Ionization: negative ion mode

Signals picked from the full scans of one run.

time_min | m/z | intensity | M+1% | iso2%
6.82 | 141.868 | 5.1e0 | - | -
6.83 | 128.925 | 5.1e0 | - | -
6.84 | 146.942 | 1.2e1 | - | -
6.84 | 134.988 | 1.0e1 | - | -
6.84 | 112.987 | 1.0e1 | - | -
6.85 | 115.919 | 2.8e1 | - | -
6.85 | 445.128 | 1.9e1 | - | -
6.85 | 127.945 | 4.1e0 | - | -
6.87 | 144.924 | 8.2e0 | - | -
6.87 | 146.897 | 5.4e0 | - | -
6.88 | 100.934 | 1.9e1 | - | -
6.88 | 145.941 | 7.1e0 | - | -
6.88 | 163.869 | 3.0e0 | - | -
6.89 | 115.923 | 2.4e1 | - | -
6.89 | 141.868 | 5.1e0 | - | -
6.89 | 164.835 | 4.1e0 | - | -
6.90 | 174.877 | 9.1e0 | - | -
6.92 | 102.948 | 2.1e1 | - | -
6.92 | 206.979 | 2.1e1 | - | -
6.92 | 118.994 | 7.1e0 | - | -
6.93 | 134.983 | 7.1e0 | - | -
6.94 | 125.872 | 1.9e1 | - | -
6.94 | 183.013 | 1.3e1 | - | -
6.94 | 605.348 | 4.1e0 | - | -
6.95 | 127.870 | 1.4e1 | - | -
6.95 | 441.210 | 8.6e0 | - | -
6.95 | 147.895 | 2.0e0 | - | -
6.96 | 173.872 | 1.3e1 | - | -
6.96 | 379.766 | 3.0e0 | - | -
6.99 | 218.869 | 1.2e1 | - | -
6.99 | 101.937 | 6.4e0 | - | -
6.99 | 126.942 | 2.0e0 | - | -
7.00 | 162.984 | 1.1e1 | - | -
7.00 | 195.815 | 5.1e0 | - | -
7.01 | 146.937 | 1.6e1 | - | -
7.01 | 543.323 | 4.1e0 | - | -
7.02 | 479.259 | 7.1e0 | - | -
7.02 | 180.893 | 5.1e0 | - | -
7.03 | 168.837 | 4.1e0 | - | -
7.04 | 123.902 | 7.1e0 | - | -
7.05 | 183.018 | 1.6e1 | - | -
7.06 | 170.874 | 7.1e0 | - | -
7.08 | 197.849 | 6.7e0 | - | -
7.08 | 505.332 | 5.1e0 | - | -
7.09 | 134.989 | 1.5e1 | - | -
7.09 | 425.110 | 4.1e0 | - | -
7.09 | 123.898 | 8.1e0 | - | -
7.10 | 132.869 | 3.0e0 | - | -
7.10 | 181.842 | 2.0e0 | - | -
7.10 | 1961.868 | 2.0e0 | - | -
7.11 | 100.931 | 2.1e1 | - | -
7.11 | 118.932 | 8.1e0 | - | -
7.11 | 118.993 | 8.1e0 | - | -
7.11 | 225.899 | 5.1e0 | - | -
7.11 | 122.893 | 4.1e0 | - | -
7.12 | 162.841 | 1.0e1 | - | -
7.12 | 174.825 | 3.0e0 | - | -
7.12 | 598.650 | 2.0e0 | - | -
7.13 | 103.919 | 1.4e1 | - | -
7.13 | 110.947 | 3.0e0 | - | -
7.15 | 215.874 | 6.1e0 | - | -
7.15 | 179.836 | 3.0e0 | - | -
7.16 | 183.012 | 1.2e1 | - | -
7.16 | 187.985 | 6.1e0 | - | -
7.16 | 469.774 | 3.0e0 | - | -
7.17 | 127.867 | 1.7e1 | - | -
7.18 | 174.879 | 9.1e0 | - | -
7.18 | 543.279 | 6.1e0 | - | -
7.19 | 541.710 | 2.0e0 | - | -
7.20 | 215.864 | 5.1e0 | - | -
7.20 | 117.924 | 1.4e1 | - | -
7.20 | 259.856 | 4.1e0 | - | -
7.20 | 127.937 | 4.1e0 | - | -
7.20 | 105.935 | 3.0e0 | - | -
7.20 | 287.794 | 3.0e0 | - | -
7.20 | 161.931 | 3.0e0 | - | -
7.21 | 173.874 | 1.3e1 | - | -
7.21 | 207.846 | 6.1e0 | - | -
7.22 | 115.920 | 2.6e1 | - | -
7.22 | 162.987 | 1.6e1 | - | -
7.22 | 547.340 | 5.1e0 | - | -
7.23 | 183.011 | 1.5e1 | - | -
7.23 | 114.934 | 1.3e1 | - | -
7.24 | 125.874 | 1.7e1 | - | -
7.24 | 117.932 | 1.5e1 | - | -
7.24 | 561.306 | 6.1e0 | - | -
7.24 | 352.853 | 4.1e0 | - | -
7.26 | 145.926 | 1.2e1 | - | -
7.26 | 215.867 | 8.1e0 | - | -
7.26 | 163.864 | 6.5e0 | - | -
7.26 | 316.869 | 2.0e0 | - | -
7.26 | 677.138 | 1.0e1 | - | -
7.26 | 161.856 | 6.1e0 | - | -
7.27 | 165.903 | 7.1e0 | - | -
7.27 | 177.847 | 6.0e0 | - | -
7.27 | 164.849 | 5.8e0 | - | -
7.27 | 170.829 | 5.1e0 | - | -
7.27 | 136.900 | 4.1e0 | - | -
7.29 | 173.868 | 1.5e1 | - | -
7.29 | 145.932 | 1.3e1 | - | -
7.31 | 225.905 | 4.1e0 | - | -
7.31 | 143.987 | 3.0e0 | - | -
7.31 | 242.182 | 2.3e1 | - | -
7.31 | 104.935 | 3.0e0 | - | -
7.31 | 601.281 | 2.0e0 | - | -
7.32 | 125.873 | 2.3e1 | - | -
7.32 | 174.877 | 1.0e1 | - | -
7.32 | 130.885 | 2.0e0 | - | -
7.33 | 135.897 | 7.7e0 | - | -
7.33 | 218.870 | 7.1e0 | - | -
7.33 | 207.840 | 6.1e0 | - | -
7.33 | 150.918 | 3.0e0 | - | -
7.34 | 429.772 | 3.0e0 | - | -
7.36 | 118.996 | 8.1e0 | - | -
7.36 | 172.833 | 4.1e0 | - | -
7.36 | 127.913 | 3.2e0 | - | -
7.36 | 152.906 | 3.0e0 | - | -
7.37 | 198.868 | 4.1e0 | - | -
7.37 | 127.874 | 1.5e1 | - | -
7.37 | 134.890 | 1.1e1 | - | -
7.38 | 476.107 | 1.0e1 | - | -
7.38 | 125.921 | 7.1e0 | - | -
7.38 | 123.901 | 7.1e0 | - | -
7.38 | 126.879 | 4.1e0 | - | -
7.39 | 136.895 | 6.1e0 | - | -
7.39 | 166.917 | 5.1e0 | - | -
7.40 | 291.183 | 8.1e0 | - | -
7.40 | 126.933 | 4.1e0 | - | -
7.41 | 162.979 | 1.1e1 | - | -
7.41 | 123.938 | 2.0e0 | - | -
7.42 | 114.931 | 8.1e0 | - | -
7.42 | 182.857 | 4.1e0 | - | -
7.42 | 183.012 | 1.5e1 | - | -
7.43 | 145.930 | 1.5e1 | - | -
7.43 | 134.987 | 1.2e1 | - | -
7.43 | 174.880 | 1.2e1 | - | -
7.43 | 395.761 | 3.0e0 | - | -
7.44 | 125.870 | 2.7e1 | - | -
7.44 | 164.853 | 3.0e0 | - | -
7.45 | 242.180 | 2.1e1 | - | -
7.46 | 615.705 | 2.0e0 | - | -
7.47 | 100.932 | 2.2e1 | - | -
7.47 | 144.925 | 1.3e1 | - | -
7.47 | 125.932 | 8.1e0 | - | -
7.47 | 101.940 | 6.1e0 | - | -
7.47 | 163.853 | 4.1e0 | - | -
7.47 | 197.856 | 3.0e0 | - | -
7.47 | 751.385 | 3.0e0 | - | -
7.48 | 103.920 | 1.9e1 | - | -
7.48 | 476.105 | 8.6e0 | - | -
7.48 | 160.847 | 7.1e0 | - | -
7.48 | 229.024 | 6.1e0 | - | -
7.48 | 165.900 | 5.1e0 | - | -
7.48 | 157.866 | 5.1e0 | - | -
7.48 | 333.863 | 2.0e0 | - | -
7.49 | 557.157 | 2.0e0 | - | -
7.51 | 183.020 | 1.2e1 | - | -
7.52 | 125.875 | 2.5e1 | - | -
7.52 | 137.893 | 4.1e0 | - | -
7.52 | 190.928 | 4.1e0 | - | -
7.53 | 329.231 | 1.0e1 | - | -
7.53 | 178.979 | 1.0e1 | - | -
7.53 | 172.831 | 7.1e0 | - | -
7.53 | 169.864 | 4.1e0 | - | -
7.54 | 102.951 | 3.6e1 | - | -
7.54 | 134.892 | 1.0e1 | - | -
7.56 | 162.981 | 1.2e1 | - | -
7.56 | 218.870 | 1.2e1 | - | -
7.57 | 200.858 | 5.1e0 | - | -
7.57 | 126.876 | 4.1e0 | - | -
7.58 | 206.975 | 2.0e1 | - | -
7.58 | 170.839 | 1.2e1 | - | -
7.58 | 124.890 | 3.0e0 | - | -
7.59 | 146.935 | 1.6e1 | - | -
7.59 | 262.855 | 1.1e1 | - | -
7.59 | 143.996 | 3.0e0 | - | -
7.59 | 125.927 | 1.1e1 | - | -
7.59 | 229.017 | 7.1e0 | - | -
7.61 | 178.977 | 1.2e1 | - | -
7.61 | 136.902 | 5.1e0 | - | -
7.62 | 217.875 | 5.3e0 | - | -
7.62 | 198.880 | 2.0e0 | - | -
7.63 | 135.900 | 7.7e0 | - | -
7.64 | 159.861 | 7.1e0 | - | -
7.64 | 209.840 | 5.9e0 | - | -
7.66 | 173.872 | 1.7e1 | - | -
7.66 | 134.986 | 9.1e0 | - | -
7.66 | 207.830 | 4.8e0 | - | -
7.66 | 881.425 | 2.0e0 | - | -
7.66 | 162.891 | 2.0e0 | - | -
7.66 | 198.880 | 2.0e0 | - | -
7.67 | 100.931 | 1.8e1 | - | -
7.67 | 144.926 | 1.3e1 | - | -
7.67 | 147.890 | 3.5e0 | - | -
7.67 | 593.142 | 2.0e0 | - | -
7.68 | 115.921 | 3.7e1 | - | -
7.68 | 159.861 | 7.1e0 | - | -
7.68 | 387.790 | 2.0e0 | - | -
7.69 | 145.928 | 1.2e1 | - | -
7.70 | 128.931 | 6.1e0 | - | -
7.70 | 112.986 | 5.1e0 | - | -
7.70 | 143.868 | 2.0e0 | - | -
7.70 | 117.930 | 2.1e1 | - | -
7.70 | 730.043 | 3.0e0 | - | -
7.70 | 129.939 | 3.0e0 | - | -
7.71 | 170.874 | 6.9e0 | - | -
7.71 | 226.803 | 2.0e0 | - | -
7.72 | 114.937 | 1.1e1 | - | -
7.72 | 112.983 | 8.1e0 | - | -
7.73 | 159.868 | 5.1e0 | - | -
7.73 | 530.723 | 2.0e0 | - | -
7.75 | 123.904 | 1.0e1 | - | -
7.75 | 162.841 | 6.1e0 | - | -
7.75 | 165.904 | 6.1e0 | - | -
7.76 | 115.920 | 3.2e1 | - | -
7.76 | 125.924 | 1.2e1 | - | -
7.77 | 137.007 | 3.8e1 | - | -
7.77 | 103.919 | 1.3e1 | - | -
7.78 | 160.845 | 1.2e1 | - | -
7.78 | 162.987 | 1.0e1 | - | -
7.78 | 118.994 | 9.1e0 | - | -
7.78 | 176.848 | 5.2e0 | - | -
7.78 | 118.020 | 5.1e0 | - | -
7.79 | 378.775 | 5.1e0 | - | -
7.79 | 105.931 | 4.1e0 | - | -
7.79 | 155.864 | 3.0e0 | - | -
7.80 | 172.828 | 9.1e0 | - | -
7.80 | 142.941 | 3.0e0 | - | -
7.81 | 206.973 | 2.0e1 | - | -
7.81 | 1087.391 | 2.0e0 | - | -
7.81 | 125.876 | 2.2e1 | - | -
7.81 | 162.836 | 1.1e1 | - | -
7.81 | 207.836 | 7.1e0 | - | -
7.81 | 634.049 | 3.0e0 | - | -
7.81 | 926.431 | 2.0e0 | - | -
7.81 | 124.892 | 2.0e0 | - | -
7.82 | 136.899 | 8.0e0 | - | -
7.82 | 205.830 | 6.4e0 | - | -
7.82 | 677.124 | 4.1e0 | - | -
7.82 | 177.876 | 3.0e0 | - | -
7.83 | 114.935 | 1.0e1 | - | -
7.84 | 100.931 | 2.2e1 | - | -
7.84 | 101.944 | 1.0e1 | - | -
7.84 | 563.108 | 8.1e0 | - | -
7.84 | 164.842 | 6.7e0 | - | -
7.85 | 183.013 | 1.4e1 | - | -
7.87 | 122.897 | 8.1e0 | - | -
7.87 | 165.908 | 5.1e0 | - | -
7.87 | 767.447 | 2.0e0 | - | -
7.87 | 565.106 | 2.0e0 | - | -
7.88 | 185.864 | 3.0e0 | - | -
7.88 | 162.887 | 3.0e0 | - | -
7.88 | 335.792 | 3.0e0 | - | -
7.89 | 117.927 | 1.7e1 | - | -
7.89 | 136.902 | 7.1e0 | - | -
7.90 | 134.990 | 1.3e1 | - | -
7.91 | 187.975 | 4.1e0 | - | -
7.92 | 144.922 | 1.3e1 | - | -
7.92 | 143.865 | 9.1e0 | - | -
7.92 | 103.919 | 1.8e1 | - | -
7.92 | 217.865 | 6.1e0 | - | -
7.93 | 112.982 | 6.3e0 | - | -
7.94 | 155.869 | 8.6e0 | - | -
7.95 | 508.714 | 4.1e0 | - | -
7.96 | 146.940 | 2.3e1 | - | -
7.96 | 122.890 | 4.1e0 | - | -
7.97 | 127.872 | 2.0e1 | - | -
7.97 | 159.864 | 6.1e0 | - | -
7.97 | 112.986 | 6.1e0 | - | -
7.97 | 207.834 | 8.1e0 | - | -
7.97 | 160.850 | 6.8e0 | - | -
7.97 | 199.853 | 6.1e0 | - | -
7.97 | 175.870 | 4.1e0 | - | -
7.97 | 115.998 | 2.0e0 | - | -
7.98 | 206.970 | 1.9e1 | - | -
7.98 | 215.863 | 6.1e0 | - | -
7.98 | 531.280 | 6.1e0 | - | -
7.99 | 117.929 | 2.5e1 | - | -
7.99 | 378.764 | 5.1e0 | - | -
8.00 | 562.096 | 3.1e1 | - | -
8.00 | 125.874 | 2.7e1 | - | -
8.00 | 114.932 | 1.3e1 | - | -
8.00 | 162.987 | 1.0e1 | - | -
8.01 | 161.925 | 5.1e0 | - | -
8.02 | 146.937 | 1.6e1 | - | -
8.02 | 125.926 | 1.3e1 | - | -
8.02 | 177.849 | 5.1e0 | - | -
8.03 | 563.101 | 2.5e1 | - | -
8.03 | 190.921 | 9.1e0 | - | -
8.03 | 118.927 | 7.4e0 | - | -
8.03 | 190.872 | 7.2e0 | - | -
8.04 | 145.929 | 1.4e1 | - | -
8.04 | 207.841 | 8.1e0 | - | -
8.04 | 123.908 | 6.1e0 | - | -
8.04 | 235.918 | 3.0e0 | - | -
8.06 | 126.934 | 4.1e0 | - | -
8.07 | 100.932 | 2.7e1 | - | -
8.07 | 160.909 | 6.1e0 | - | -
8.07 | 163.869 | 6.1e0 | - | -
8.07 | 440.842 | 2.0e0 | - | -
8.08 | 206.976 | 1.9e1 | - | -
8.08 | 162.982 | 1.5e1 | - | -
8.08 | 101.947 | 5.1e0 | - | -
8.08 | 472.133 | 3.0e0 | - | -
8.08 | 144.926 | 1.3e1 | - | -
8.08 | 183.018 | 8.1e0 | - | -
8.09 | 101.931 | 9.1e0 | - | -
8.10 | 405.276 | 3.0e0 | - | -
8.11 | 127.867 | 1.2e1 | - | -
8.12 | 173.872 | 1.6e1 | - | -
8.13 | 118.994 | 5.1e0 | - | -
8.13 | 196.873 | 3.0e0 | - | -
8.13 | 222.848 | 3.0e0 | - | -
8.13 | 726.561 | 2.0e0 | - | -
8.14 | 146.939 | 1.2e1 | - | -
8.14 | 126.885 | 4.1e0 | - | -
8.15 | 160.845 | 1.5e1 | - | -
8.15 | 469.777 | 3.0e0 | - | -
8.15 | 330.823 | 2.0e0 | - | -
8.16 | 102.950 | 2.5e1 | - | -
8.16 | 174.875 | 9.1e0 | - | -
8.16 | 169.888 | 3.0e0 | - | -
8.17 | 125.926 | 1.4e1 | - | -
8.17 | 622.108 | 2.0e0 | - | -
8.18 | 134.987 | 9.1e0 | - | -
8.18 | 197.811 | 6.1e0 | - | -
8.18 | 378.781 | 4.1e0 | - | -
8.18 | 216.855 | 4.1e0 | - | -
8.18 | 618.654 | 3.0e0 | - | -
8.19 | 171.875 | 5.1e0 | - | -
8.19 | 122.903 | 3.6e0 | - | -
8.19 | 195.815 | 1.0e1 | - | -
8.19 | 352.852 | 7.1e0 | - | -
8.20 | 127.870 | 2.4e1 | - | -
8.21 | 153.875 | 6.1e0 | - | -
8.22 | 103.921 | 1.5e1 | - | -
8.22 | 186.931 | 4.1e0 | - | -
8.23 | 134.896 | 1.7e1 | - | -
8.23 | 145.936 | 1.1e1 | - | -
8.23 | 180.862 | 8.2e0 | - | -
8.24 | 114.933 | 8.2e0 | - | -
8.24 | 542.735 | 3.0e0 | - | -
8.24 | 700.147 | 3.0e0 | - | -
8.24 | 158.912 | 4.1e0 | - | -
8.25 | 118.990 | 1.1e1 | - | -
8.25 | 265.808 | 2.0e0 | - | -
8.26 | 115.920 | 3.9e1 | - | -
8.26 | 174.827 | 4.1e0 | - | -
8.27 | 104.930 | 3.9e0 | - | -
8.27 | 130.883 | 3.0e0 | - | -
8.27 | 169.901 | 3.0e0 | - | -
8.28 | 129.870 | 8.1e0 | - | -
8.29 | 162.839 | 1.2e1 | - | -
8.29 | 178.979 | 1.1e1 | - | -
8.29 | 128.875 | 3.0e0 | - | -
8.29 | 535.096 | 3.0e0 | - | -
8.29 | 206.838 | 3.0e0 | - | -
8.29 | 652.559 | 2.0e0 | - | -
8.30 | 134.989 | 1.2e1 | - | -
8.30 | 141.871 | 7.1e0 | - | -
8.30 | 164.835 | 2.0e0 | - | -
8.30 | 162.984 | 1.5e1 | - | -
8.30 | 112.987 | 5.7e0 | - | -
8.30 | 138.011 | 2.0e0 | - | -
8.31 | 125.873 | 2.9e1 | - | -
8.31 | 118.939 | 6.1e0 | - | -
8.32 | 172.868 | 9.1e0 | - | -
8.32 | 203.845 | 2.0e0 | - | -
8.33 | 199.854 | 7.1e0 | - | -
8.35 | 145.929 | 1.2e1 | - | -
8.35 | 125.927 | 1.3e1 | - | -
8.36 | 100.932 | 2.5e1 | - | -
8.36 | 146.940 | 1.9e1 | - | -
8.36 | 186.885 | 5.1e0 | - | -
8.36 | 187.852 | 4.1e0 | - | -
8.36 | 777.588 | 2.0e0 | - | -
8.37 | 162.844 | 1.4e1 | - | -
8.37 | 162.979 | 1.2e1 | - | -
8.37 | 136.891 | 7.1e0 | - | -
8.37 | 143.989 | 3.0e0 | - | -
8.37 | 334.770 | 3.0e0 | - | -
8.37 | 833.520 | 2.0e0 | - | -
8.38 | 125.877 | 3.0e1 | - | -
8.38 | 161.930 | 3.0e0 | - | -
8.38 | 733.493 | 2.0e0 | - | -
8.39 | 103.921 | 1.4e1 | - | -
8.40 | 100.935 | 2.7e1 | - | -
8.40 | 135.901 | 9.2e0 | - | -
8.41 | 155.868 | 1.0e1 | - | -
8.41 | 153.878 | 7.1e0 | - | -
8.41 | 216.858 | 5.1e0 | - | -
8.41 | 165.908 | 4.1e0 | - | -
8.41 | 120.899 | 2.0e0 | - | -
8.41 | 168.833 | 7.1e0 | - | -
8.42 | 123.903 | 5.1e0 | - | -
8.42 | 130.886 | 3.0e0 | - | -
8.43 | 164.843 | 8.1e0 | - | -
8.44 | 189.859 | 4.1e0 | - | -
8.44 | 154.937 | 3.0e0 | - | -
8.45 | 125.874 | 3.0e1 | - | -
